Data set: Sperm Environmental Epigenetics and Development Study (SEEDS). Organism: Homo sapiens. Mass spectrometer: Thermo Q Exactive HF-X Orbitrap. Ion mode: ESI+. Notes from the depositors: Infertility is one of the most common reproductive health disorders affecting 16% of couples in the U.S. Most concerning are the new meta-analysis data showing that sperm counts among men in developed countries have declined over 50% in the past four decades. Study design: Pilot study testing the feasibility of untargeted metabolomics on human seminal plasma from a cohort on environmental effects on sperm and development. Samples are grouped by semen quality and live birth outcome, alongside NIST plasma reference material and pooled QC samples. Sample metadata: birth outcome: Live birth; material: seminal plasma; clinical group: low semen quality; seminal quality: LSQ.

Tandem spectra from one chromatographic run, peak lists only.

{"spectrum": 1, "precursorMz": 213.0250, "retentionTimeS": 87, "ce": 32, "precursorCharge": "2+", "mz": [230.983, 196.062, 195.087, 195.013, 183.913, 177.059, 174.974, 167.094, 159.048, 156.077, 144.999, 135.523, 135.022, 129.139, 129.102, 126.518, 126.017, 117.011, 113.998, 112.112, 110.072, 104.993, 98.984, 95.013, 88.076, 85.076, 84.081, 72.081], "abundance": [61, 46, 82, 67, 40, 53, 75, 44, 70, 153, 92, 79, 845, 154, 58, 77, 999, 137, 138, 95, 340, 103, 42, 215, 77, 55, 42, 80]}

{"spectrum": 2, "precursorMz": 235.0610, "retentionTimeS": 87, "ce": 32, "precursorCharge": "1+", "mz": [235.061, 217.049, 131.035], "abundance": [999, 29, 7]}

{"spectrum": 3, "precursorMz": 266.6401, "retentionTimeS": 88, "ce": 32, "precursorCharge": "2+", "mz": [434.206, 433.205, 416.185, 415.194, 385.218, 357.221, 304.162, 286.152, 259.092, 256.177, 248.988, 241.131, 241.082, 239.150, 224.951, 194.941, 192.962, 185.103, 168.925, 157.109, 148.061, 130.050, 112.087, 102.055, 84.045, 72.081, 70.065, 55.055], "abundance": [74, 446, 61, 118, 56, 52, 52, 54, 97, 114, 610, 79, 78, 334, 54, 82, 79, 46, 95, 88, 95, 111, 92, 179, 207, 999, 138, 115]}

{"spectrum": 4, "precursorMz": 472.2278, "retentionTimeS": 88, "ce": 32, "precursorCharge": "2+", "mz": [779.358, 548.302, 472.230, 465.174, 463.722, 463.223, 454.709, 454.221, 402.238, 396.147, 378.142, 355.159, 343.683, 343.185, 334.178, 249.100, 246.146, 240.135, 231.097, 225.099, 147.077, 130.050, 129.102, 110.072, 102.055, 84.081, 84.044, 72.081], "abundance": [56, 126, 999, 59, 289, 847, 71, 90, 85, 107, 101, 59, 108, 360, 92, 50, 63, 79, 72, 89, 601, 393, 421, 719, 90, 134, 210, 225]}

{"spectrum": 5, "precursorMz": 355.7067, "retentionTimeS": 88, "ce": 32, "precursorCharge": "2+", "mz": [355.707, 347.194, 346.701, 338.189, 291.187, 287.678, 287.177, 278.668, 278.172, 248.648, 230.635, 228.171, 222.660, 222.123, 221.630, 213.208, 209.093, 156.077, 129.139, 115.087, 112.112, 112.087, 110.072, 102.055, 86.096, 85.076, 84.044, 70.065], "abundance": [999, 123, 47, 39, 64, 182, 803, 36, 60, 38, 219, 195, 64, 40, 49, 105, 41, 161, 166, 41, 138, 40, 526, 45, 64, 81, 62, 61]}

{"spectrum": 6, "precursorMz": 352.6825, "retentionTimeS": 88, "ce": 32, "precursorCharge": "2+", "mz": [541.268, 454.232, 426.236, 355.162, 352.684, 344.176, 343.677, 337.150, 335.164, 326.653, 256.645, 240.134, 239.151, 234.108, 222.124, 217.082, 216.097, 199.072, 187.109, 147.077, 130.050, 129.102, 102.055, 101.071, 84.081, 84.045, 72.081, 60.045], "abundance": [100, 175, 97, 230, 116, 267, 635, 94, 145, 103, 108, 233, 129, 197, 113, 163, 91, 207, 91, 930, 999, 309, 268, 302, 261, 743, 298, 233]}

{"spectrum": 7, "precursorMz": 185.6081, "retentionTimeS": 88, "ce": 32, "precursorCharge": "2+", "mz": [295.139, 269.161, 251.151, 249.135, 168.066, 166.061, 157.080, 156.077, 144.066, 138.055, 126.055, 110.072, 98.060, 96.045, 86.096, 84.045, 74.060, 58.065, 56.050], "abundance": [41, 156, 85, 82, 108, 56, 49, 999, 242, 432, 517, 382, 52, 33, 80, 284, 381, 96, 260]}

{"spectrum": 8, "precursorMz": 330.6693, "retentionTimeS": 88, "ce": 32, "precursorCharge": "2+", "mz": [390.196, 373.171, 372.188, 313.642, 302.806, 270.128, 262.144, 240.133, 239.148, 237.088, 226.118, 209.092, 198.088, 172.072, 167.080, 156.028, 144.077, 134.044, 129.102, 118.086, 113.034, 110.023, 98.984, 88.039, 87.055, 86.060, 84.081, 72.081], "abundance": [92, 256, 148, 148, 100, 172, 151, 235, 174, 88, 127, 213, 716, 130, 99, 85, 92, 99, 557, 129, 210, 124, 79, 303, 279, 999, 289, 348]}

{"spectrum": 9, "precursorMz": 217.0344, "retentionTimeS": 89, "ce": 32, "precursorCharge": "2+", "mz": [199.108, 116.071, 74.060, 70.065], "abundance": [92, 999, 246, 63]}

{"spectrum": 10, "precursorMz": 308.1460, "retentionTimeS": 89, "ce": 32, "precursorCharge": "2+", "mz": [511.221, 502.216, 501.226, 484.187, 483.193, 467.158, 466.173, 442.169, 404.160, 386.211, 352.123, 327.147, 251.108, 196.061, 185.058, 170.379, 120.506, 118.087, 116.071, 112.088, 88.040, 87.056, 70.065, 70.029], "abundance": [79, 68, 275, 76, 72, 94, 87, 154, 70, 296, 90, 115, 64, 108, 160, 59, 59, 65, 662, 89, 231, 321, 999, 149]}

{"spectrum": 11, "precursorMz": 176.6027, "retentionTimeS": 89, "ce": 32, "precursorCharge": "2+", "mz": [249.134, 159.047, 158.974, 156.077, 147.045, 135.011, 131.016, 130.980, 123.011, 114.984, 110.072, 107.016, 105.000, 96.995, 86.096, 84.044, 78.985, 72.937, 58.065, 56.050], "abundance": [57, 999, 40, 358, 33, 413, 59, 46, 45, 66, 199, 31, 45, 263, 37, 66, 223, 30, 59, 133]}

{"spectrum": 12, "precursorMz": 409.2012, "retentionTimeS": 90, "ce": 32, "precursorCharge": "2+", "mz": [632.322, 504.228, 409.201, 400.690, 391.678, 364.057, 327.668, 320.060, 319.141, 319.062, 318.664, 318.052, 304.668, 301.130, 291.063, 240.133, 186.087, 182.081, 169.061, 165.055, 152.035, 136.076, 129.102, 129.066, 110.072, 84.081, 84.044, 75.056], "abundance": [45, 38, 323, 35, 33, 56, 39, 84, 88, 999, 50, 46, 56, 37, 34, 35, 78, 42, 62, 30, 35, 125, 172, 55, 229, 90, 38, 120]}

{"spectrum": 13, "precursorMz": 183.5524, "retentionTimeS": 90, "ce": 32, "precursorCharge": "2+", "mz": [221.046, 203.035, 186.008, 183.553, 175.040, 174.547, 167.997, 166.033, 161.042, 157.029, 153.045, 152.037, 150.964, 147.044, 144.039, 142.018, 140.002, 138.082, 137.080, 136.076, 125.000, 124.007, 119.049, 107.049, 91.054, 86.097, 69.034, 58.065], "abundance": [84, 454, 66, 202, 122, 146, 51, 35, 183, 106, 129, 203, 43, 61, 73, 158, 51, 50, 96, 999, 79, 80, 106, 161, 65, 90, 48, 85]}

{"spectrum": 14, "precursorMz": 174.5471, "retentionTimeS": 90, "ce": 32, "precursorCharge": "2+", "mz": [203.034, 183.018, 177.957, 165.008, 161.011, 160.012, 158.093, 157.011, 146.997, 145.966, 142.017, 139.003, 136.076, 132.956, 130.098, 129.018, 128.986, 119.049, 117.966, 116.071, 114.055, 111.008, 107.050, 100.991, 84.960, 70.065, 60.056, 56.965], "abundance": [180, 99, 89, 418, 260, 296, 339, 225, 291, 128, 146, 999, 444, 95, 305, 135, 175, 103, 93, 813, 132, 235, 168, 445, 534, 674, 555, 184]}

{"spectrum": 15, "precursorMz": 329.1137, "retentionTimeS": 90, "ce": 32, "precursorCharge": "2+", "mz": [494.161, 366.097, 348.086, 322.108, 311.145, 310.139, 305.081, 304.098, 293.115, 287.069, 276.087, 263.069, 234.043, 216.035, 198.053, 177.058, 169.029, 159.047, 147.077, 147.048, 137.079, 136.076, 130.050, 129.140, 119.050, 98.985, 91.054, 84.044], "abundance": [42, 133, 349, 108, 45, 393, 369, 340, 99, 337, 61, 83, 65, 71, 40, 96, 89, 102, 544, 44, 65, 999, 247, 43, 100, 74, 61, 62]}

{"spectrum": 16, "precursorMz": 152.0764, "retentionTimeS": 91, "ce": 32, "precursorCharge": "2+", "mz": [156.077, 154.025, 136.014, 128.046, 124.051, 122.558, 120.081, 110.071, 110.035], "abundance": [94, 999, 251, 102, 38, 56, 206, 170, 794]}

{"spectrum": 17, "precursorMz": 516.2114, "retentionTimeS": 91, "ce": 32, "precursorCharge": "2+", "mz": [516.212, 476.224, 467.723, 467.223, 458.716, 458.216, 452.711, 452.216, 449.209, 443.217, 394.189, 380.681, 380.190, 371.678, 364.055, 345.685, 331.224, 320.067, 318.054, 230.635, 208.005, 196.071, 175.120, 166.115, 147.077, 129.065, 112.087, 102.055], "abundance": [561, 45, 376, 999, 131, 485, 57, 164, 44, 77, 47, 45, 79, 91, 160, 62, 54, 57, 112, 63, 54, 46, 184, 65, 49, 88, 92, 50]}

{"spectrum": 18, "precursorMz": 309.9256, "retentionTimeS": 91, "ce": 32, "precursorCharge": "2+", "mz": [293.112, 276.086, 181.098, 147.077, 147.046, 136.076, 130.050, 119.049, 101.071, 84.044], "abundance": [109, 107, 54, 901, 70, 999, 408, 43, 31, 73]}

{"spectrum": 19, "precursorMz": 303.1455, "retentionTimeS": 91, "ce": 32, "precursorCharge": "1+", "mz": [303.144, 285.135, 268.108, 257.139, 212.118, 166.062, 156.077, 120.081, 110.072], "abundance": [238, 192, 42, 56, 52, 57, 999, 187, 454]}

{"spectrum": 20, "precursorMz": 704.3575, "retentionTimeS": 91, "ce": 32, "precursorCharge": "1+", "mz": [704.356, 355.158, 337.156, 239.152, 231.272, 129.103, 84.081], "abundance": [592, 401, 366, 638, 361, 999, 780]}

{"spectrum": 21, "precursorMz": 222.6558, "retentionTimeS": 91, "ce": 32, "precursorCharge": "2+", "mz": [227.022, 225.043, 209.012, 207.033, 138.055], "abundance": [85, 999, 60, 221, 34]}

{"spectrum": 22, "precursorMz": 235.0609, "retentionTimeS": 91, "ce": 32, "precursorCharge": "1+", "mz": [235.061, 217.049, 58.761], "abundance": [999, 40, 11]}

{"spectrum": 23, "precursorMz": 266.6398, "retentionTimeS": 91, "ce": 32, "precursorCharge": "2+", "mz": [433.207, 285.010, 284.033, 268.979, 249.098, 248.988, 247.996, 242.975, 239.151, 238.108, 224.971, 220.120, 203.091, 192.961, 186.938, 183.108, 174.058, 168.925, 153.042, 148.061, 137.078, 136.076, 130.051, 110.071, 102.056, 84.045, 72.081, 70.066], "abundance": [267, 173, 75, 93, 172, 999, 195, 75, 177, 94, 142, 137, 126, 94, 78, 76, 92, 75, 123, 93, 311, 356, 79, 83, 238, 201, 503, 117]}

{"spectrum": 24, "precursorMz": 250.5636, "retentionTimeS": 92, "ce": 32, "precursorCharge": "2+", "mz": [348.089, 337.058, 322.108, 305.081, 304.098, 287.072, 263.070, 240.986, 233.019, 232.977, 222.976, 221.046, 216.123, 204.034, 203.035, 186.022, 185.024, 169.030, 154.024, 153.041, 147.045, 142.018, 136.076, 124.008, 119.049, 110.036, 91.054, 72.081], "abundance": [46, 81, 35, 147, 112, 104, 31, 53, 37, 48, 93, 46, 39, 45, 205, 97, 87, 41, 41, 999, 30, 59, 385, 42, 93, 47, 63, 133]}

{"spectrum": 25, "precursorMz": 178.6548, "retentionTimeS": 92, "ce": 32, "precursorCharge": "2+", "mz": [163.941, 161.045, 161.012, 160.050, 159.946, 150.969, 144.102, 136.954, 133.017, 132.958, 129.139, 123.946, 118.943, 112.112, 105.935, 104.964, 102.948, 98.097, 96.995, 90.948, 88.022, 85.076, 84.960, 84.081, 74.953, 72.937, 72.081, 58.065], "abundance": [88, 107, 275, 195, 243, 114, 999, 158, 101, 175, 330, 104, 331, 812, 305, 169, 111, 481, 85, 156, 96, 210, 283, 120, 101, 134, 109, 98]}

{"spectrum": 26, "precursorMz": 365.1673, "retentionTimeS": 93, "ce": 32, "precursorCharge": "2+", "mz": [615.272, 581.205, 501.243, 386.215, 356.657, 348.139, 339.630, 327.139, 318.624, 308.137, 291.111, 254.012, 212.068, 195.041, 184.082, 183.085, 182.082, 166.059, 165.056, 137.080, 136.076, 116.071, 112.087, 98.024, 88.039, 87.055, 70.065, 70.029], "abundance": [113, 89, 234, 116, 89, 174, 108, 73, 83, 75, 88, 92, 98, 69, 128, 190, 154, 89, 83, 84, 148, 679, 81, 146, 222, 460, 999, 90]}

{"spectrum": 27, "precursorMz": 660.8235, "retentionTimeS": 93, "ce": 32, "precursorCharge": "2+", "mz": [1105.550, 1087.535, 774.358, 746.416, 660.823, 652.314, 651.819, 618.319, 587.786, 553.280, 419.224, 317.145, 299.137, 240.136, 234.109, 231.096, 217.081, 216.098, 203.103, 199.071, 186.124, 181.061, 164.035, 147.077, 130.050, 129.102, 105.066, 102.055], "abundance": [27, 17, 16, 24, 999, 45, 41, 26, 25, 24, 35, 22, 17, 39, 75, 30, 27, 138, 24, 38, 47, 50, 16, 57, 49, 189, 140, 16]}

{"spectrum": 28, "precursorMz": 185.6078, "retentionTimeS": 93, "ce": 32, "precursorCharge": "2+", "mz": [169.065, 168.063, 167.058, 156.076, 150.053, 148.047, 144.066, 139.084, 138.081, 138.056, 137.079, 136.076, 127.039, 126.055, 125.050, 124.047, 122.057, 120.052, 109.029, 99.092, 98.060, 97.029, 96.044, 88.076, 84.045], "abundance": [34, 970, 58, 39, 186, 64, 544, 567, 175, 999, 652, 84, 53, 919, 109, 97, 91, 106, 40, 55, 122, 54, 97, 191, 195]}

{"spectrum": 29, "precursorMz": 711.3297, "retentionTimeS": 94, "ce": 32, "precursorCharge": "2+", "mz": [1284.595, 1186.499, 1185.532, 1070.496, 1057.429, 904.354, 771.391, 770.391, 711.332, 702.817, 702.328, 652.255, 647.791, 647.285, 642.791, 642.289, 518.305, 390.210, 352.161, 334.151, 253.093, 237.134, 209.140, 192.114, 164.118, 138.066, 110.071], "abundance": [15, 25, 75, 29, 22, 13, 14, 68, 999, 56, 55, 29, 21, 50, 17, 19, 51, 29, 25, 26, 29, 112, 230, 16, 91, 28, 435]}

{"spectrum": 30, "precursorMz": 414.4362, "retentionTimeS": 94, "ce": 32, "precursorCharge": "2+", "mz": [480.548, 398.421, 397.068, 378.139, 369.070, 252.015, 236.023, 206.011, 195.090, 190.016, 136.076, 129.103, 119.050, 110.072, 106.050, 105.791, 105.066, 104.053, 84.081, 84.044, 60.045], "abundance": [224, 330, 419, 195, 350, 999, 316, 438, 195, 458, 596, 493, 159, 957, 262, 184, 348, 259, 448, 445, 905]}

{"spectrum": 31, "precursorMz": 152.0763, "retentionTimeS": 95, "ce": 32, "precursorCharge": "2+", "mz": [154.025, 153.996, 152.073, 136.014, 135.046, 134.060, 128.045, 110.061, 110.035, 107.049, 106.964, 105.964, 104.949, 84.960], "abundance": [999, 31, 182, 229, 55, 50, 104, 49, 748, 189, 54, 50, 53, 31]}

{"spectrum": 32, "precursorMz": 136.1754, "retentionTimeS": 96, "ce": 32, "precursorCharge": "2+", "mz": [120.053, 119.049, 118.064, 109.065, 92.058, 91.054], "abundance": [44, 785, 53, 40, 34, 999]}

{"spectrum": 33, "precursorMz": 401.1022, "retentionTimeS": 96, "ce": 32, "mz": [401.102, 384.075, 383.091, 356.081, 256.049, 238.039, 224.023, 220.028, 206.013, 202.016, 194.050, 192.033, 184.005, 165.994, 147.983, 56.965], "abundance": [925, 37, 50, 83, 486, 999, 39, 224, 60, 36, 62, 152, 78, 201, 145, 129]}

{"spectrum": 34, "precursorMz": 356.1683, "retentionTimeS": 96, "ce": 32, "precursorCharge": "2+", "mz": [385.698, 356.173, 352.164, 351.910, 334.151, 322.473, 253.092, 251.143, 237.133, 228.172, 213.207, 209.140, 182.082, 164.119, 136.076, 129.138, 116.071, 112.112, 112.086, 110.071, 88.040, 87.055, 85.076, 84.081, 84.044, 72.081, 70.065, 70.029], "abundance": [47, 140, 188, 134, 86, 74, 64, 66, 129, 196, 102, 187, 74, 87, 53, 151, 158, 125, 46, 999, 218, 140, 66, 173, 48, 130, 355, 50]}

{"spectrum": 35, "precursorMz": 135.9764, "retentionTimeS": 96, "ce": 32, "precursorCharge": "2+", "mz": [119.049, 118.065, 109.065, 91.054], "abundance": [761, 56, 32, 999]}

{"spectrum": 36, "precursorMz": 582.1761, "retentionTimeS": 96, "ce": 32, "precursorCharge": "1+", "mz": [401.102, 383.091, 356.080, 256.050, 238.039, 220.029, 192.033, 165.993, 147.984, 56.965], "abundance": [999, 30, 37, 156, 435, 138, 46, 70, 64, 34]}

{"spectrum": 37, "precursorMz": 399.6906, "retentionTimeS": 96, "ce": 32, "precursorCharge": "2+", "mz": [643.309, 615.305, 514.260, 486.273, 399.690, 391.188, 390.686, 385.226, 367.689, 354.044, 353.060, 335.169, 308.269, 285.898, 248.024, 241.132, 201.125, 183.114, 156.078, 136.077, 115.085, 112.086, 111.075, 110.071, 102.055, 84.045, 72.081, 70.065], "abundance": [78, 61, 86, 60, 999, 157, 390, 88, 80, 56, 56, 151, 52, 56, 108, 58, 120, 142, 594, 53, 56, 94, 49, 839, 133, 153, 128, 83]}

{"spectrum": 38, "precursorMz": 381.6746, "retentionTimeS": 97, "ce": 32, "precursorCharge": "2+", "mz": [470.236, 441.188, 381.677, 373.170, 372.669, 363.663, 323.184, 317.154, 308.155, 288.146, 276.156, 275.102, 265.118, 247.108, 235.621, 202.087, 195.088, 178.060, 167.092, 148.061, 136.076, 130.050, 129.102, 122.072, 110.072, 102.055, 84.081, 84.044], "abundance": [95, 65, 79, 330, 999, 86, 57, 47, 64, 46, 157, 57, 135, 330, 59, 89, 253, 94, 148, 87, 573, 56, 157, 48, 321, 233, 155, 274]}

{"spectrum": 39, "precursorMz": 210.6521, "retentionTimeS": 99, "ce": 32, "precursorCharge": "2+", "mz": [363.240, 229.003, 213.209, 210.654, 209.100, 208.097, 202.139, 165.054, 164.109, 163.097, 162.091, 156.077, 149.961, 147.044, 136.075, 129.139, 123.045, 120.995, 113.116, 112.112, 102.985, 98.594, 85.076, 84.081, 72.081, 70.065, 58.065], "abundance": [77, 115, 71, 33, 78, 999, 122, 247, 37, 31, 396, 60, 35, 55, 91, 324, 64, 79, 47, 915, 44, 60, 276, 128, 40, 35, 91]}

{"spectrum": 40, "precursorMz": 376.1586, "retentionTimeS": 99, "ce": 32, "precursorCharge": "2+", "mz": [729.316, 632.271, 614.257, 575.233, 412.774, 386.215, 376.158, 368.149, 367.650, 366.095, 328.134, 327.633, 318.623, 302.804, 297.144, 289.159, 255.105, 229.092, 212.066, 196.059, 134.028, 116.070, 115.086, 112.087, 111.780, 110.071, 87.055, 70.065], "abundance": [36, 27, 13, 13, 13, 49, 999, 24, 72, 24, 23, 135, 22, 20, 12, 20, 13, 20, 15, 24, 29, 35, 14, 30, 11, 12, 24, 63]}

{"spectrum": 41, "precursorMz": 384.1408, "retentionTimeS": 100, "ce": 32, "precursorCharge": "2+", "mz": [466.204, 399.093, 384.141, 381.085, 375.635, 375.136, 366.619, 335.617, 327.105, 326.610, 318.599, 318.096, 310.084, 309.594, 284.066, 269.590, 269.096, 269.043, 268.027, 267.041, 260.583, 254.125, 251.034, 196.063, 195.077, 152.997, 140.082, 70.065], "abundance": [68, 72, 999, 66, 274, 701, 138, 111, 92, 108, 101, 63, 106, 87, 389, 94, 186, 70, 103, 220, 55, 520, 80, 48, 103, 68, 63, 209]}

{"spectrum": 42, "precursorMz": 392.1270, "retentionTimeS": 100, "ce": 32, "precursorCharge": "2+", "mz": [398.039, 392.125, 383.619, 383.123, 374.611, 343.605, 335.093, 334.597, 326.070, 321.099, 320.598, 308.044, 286.089, 285.582, 277.574, 277.082, 269.064, 268.568, 255.018, 254.126, 196.060, 182.083, 152.072, 149.024, 116.071, 112.087, 87.056, 70.065], "abundance": [198, 999, 393, 223, 175, 146, 190, 421, 296, 146, 175, 203, 350, 202, 411, 167, 160, 166, 185, 377, 341, 193, 180, 398, 337, 189, 520, 658]}

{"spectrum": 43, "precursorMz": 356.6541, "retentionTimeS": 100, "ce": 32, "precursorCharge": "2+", "mz": [598.233, 386.204, 385.702, 356.657, 352.162, 351.911, 348.143, 334.152, 251.142, 237.134, 228.171, 213.209, 209.140, 196.061, 164.118, 129.138, 116.071, 112.112, 112.087, 110.071, 88.039, 87.055, 85.076, 84.081, 84.044, 72.081, 70.065, 70.029], "abundance": [85, 87, 71, 84, 179, 86, 65, 69, 66, 106, 227, 86, 181, 70, 70, 157, 450, 132, 79, 999, 303, 267, 61, 177, 64, 112, 970, 113]}

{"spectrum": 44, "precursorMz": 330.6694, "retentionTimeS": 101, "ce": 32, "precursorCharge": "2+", "mz": [373.173, 320.047, 317.004, 302.035, 254.017, 242.016, 240.136, 238.972, 224.005, 215.998, 214.998, 209.090, 197.989, 196.987, 188.005, 187.003, 170.995, 169.994, 168.993, 150.983, 129.102, 128.986, 110.976, 88.039, 87.055, 84.960, 84.081, 72.081], "abundance": [357, 623, 322, 650, 315, 518, 396, 450, 533, 411, 425, 400, 299, 414, 441, 878, 311, 537, 835, 310, 999, 321, 833, 583, 436, 362, 446, 469]}

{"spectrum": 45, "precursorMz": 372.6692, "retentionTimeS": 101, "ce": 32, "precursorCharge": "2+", "mz": [372.669, 363.663, 355.127, 338.100, 310.104, 276.157, 262.103, 247.108, 244.094, 235.621, 227.066, 209.056, 199.071, 195.087, 182.081, 181.061, 167.094, 147.076, 139.050, 136.076, 130.050, 129.102, 110.071, 102.055, 101.071, 88.039, 84.081, 84.044], "abundance": [527, 64, 61, 101, 106, 81, 64, 164, 92, 58, 230, 56, 98, 123, 65, 191, 89, 999, 46, 353, 640, 94, 174, 298, 152, 53, 93, 367]}

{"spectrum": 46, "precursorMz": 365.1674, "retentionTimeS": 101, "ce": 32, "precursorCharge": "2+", "mz": [615.276, 598.246, 581.205, 580.218, 538.198, 501.240, 386.211, 356.657, 348.139, 339.628, 327.141, 318.623, 308.134, 291.109, 255.112, 212.068, 196.061, 195.042, 184.073, 167.045, 116.071, 112.087, 98.024, 88.039, 87.055, 71.069, 70.065, 70.029], "abundance": [105, 55, 80, 53, 54, 161, 136, 50, 137, 93, 48, 108, 51, 55, 69, 93, 66, 59, 117, 81, 665, 90, 119, 193, 447, 48, 999, 102]}

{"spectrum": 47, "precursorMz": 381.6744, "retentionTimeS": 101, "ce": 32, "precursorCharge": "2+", "mz": [470.238, 441.187, 413.215, 381.676, 373.170, 372.669, 364.158, 363.665, 317.154, 308.149, 288.144, 276.156, 275.102, 265.119, 247.108, 235.622, 202.086, 195.088, 178.061, 167.093, 148.060, 136.076, 129.102, 122.072, 110.072, 102.055, 84.081, 84.044], "abundance": [100, 66, 48, 62, 329, 999, 55, 75, 49, 64, 48, 163, 55, 119, 317, 80, 81, 247, 99, 162, 92, 607, 134, 53, 337, 259, 156, 274]}

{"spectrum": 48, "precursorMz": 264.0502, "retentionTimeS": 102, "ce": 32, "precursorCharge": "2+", "mz": [395.051, 301.035, 283.024, 281.020, 253.013, 241.013, 238.014, 229.013, 223.003, 211.003, 208.037, 207.035, 198.030, 187.003, 170.997, 168.992, 150.982, 133.050, 115.039, 113.035, 110.975, 98.975, 97.028, 85.028, 73.028, 69.034, 57.034, 55.018], "abundance": [239, 182, 122, 553, 255, 281, 159, 237, 342, 231, 218, 182, 213, 728, 150, 999, 476, 743, 489, 580, 317, 140, 181, 451, 301, 164, 458, 215]}

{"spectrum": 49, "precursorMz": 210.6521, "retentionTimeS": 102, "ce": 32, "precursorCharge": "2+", "mz": [363.239, 229.002, 213.207, 210.651, 209.099, 208.097, 202.641, 202.140, 180.101, 165.055, 163.095, 162.092, 156.151, 147.044, 136.076, 129.139, 123.045, 119.049, 113.116, 112.112, 98.594, 85.076, 84.081, 72.081, 58.065], "abundance": [72, 33, 69, 40, 89, 999, 31, 119, 31, 260, 37, 420, 36, 58, 82, 381, 76, 37, 37, 977, 68, 275, 96, 31, 89]}

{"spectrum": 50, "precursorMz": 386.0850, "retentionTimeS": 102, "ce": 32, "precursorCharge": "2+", "mz": [413.065, 396.056, 395.051, 301.035, 283.023, 281.018, 264.551, 264.051, 263.009, 253.012, 223.003, 211.002, 208.037, 207.035, 198.029, 170.998, 168.992, 150.982, 133.050, 115.039, 113.035, 110.976, 97.029, 85.029, 73.029, 69.034, 57.034, 55.018], "abundance": [88, 76, 571, 105, 164, 109, 170, 999, 578, 93, 257, 174, 282, 128, 286, 58, 225, 285, 622, 268, 441, 116, 90, 206, 126, 70, 196, 81]}

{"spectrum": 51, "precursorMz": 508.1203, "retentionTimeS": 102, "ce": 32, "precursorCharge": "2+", "mz": [527.095, 413.065, 396.051, 395.051, 386.088, 320.065, 301.033, 283.025, 281.018, 264.552, 264.051, 263.009, 253.012, 223.003, 211.004, 208.037, 207.034, 198.029, 168.993, 150.982, 133.050, 115.039, 113.035, 110.976, 97.029, 85.029, 73.029], "abundance": [70, 45, 42, 295, 63, 39, 44, 77, 39, 168, 999, 251, 32, 112, 80, 111, 53, 103, 55, 76, 254, 87, 271, 31, 38, 69, 45]}
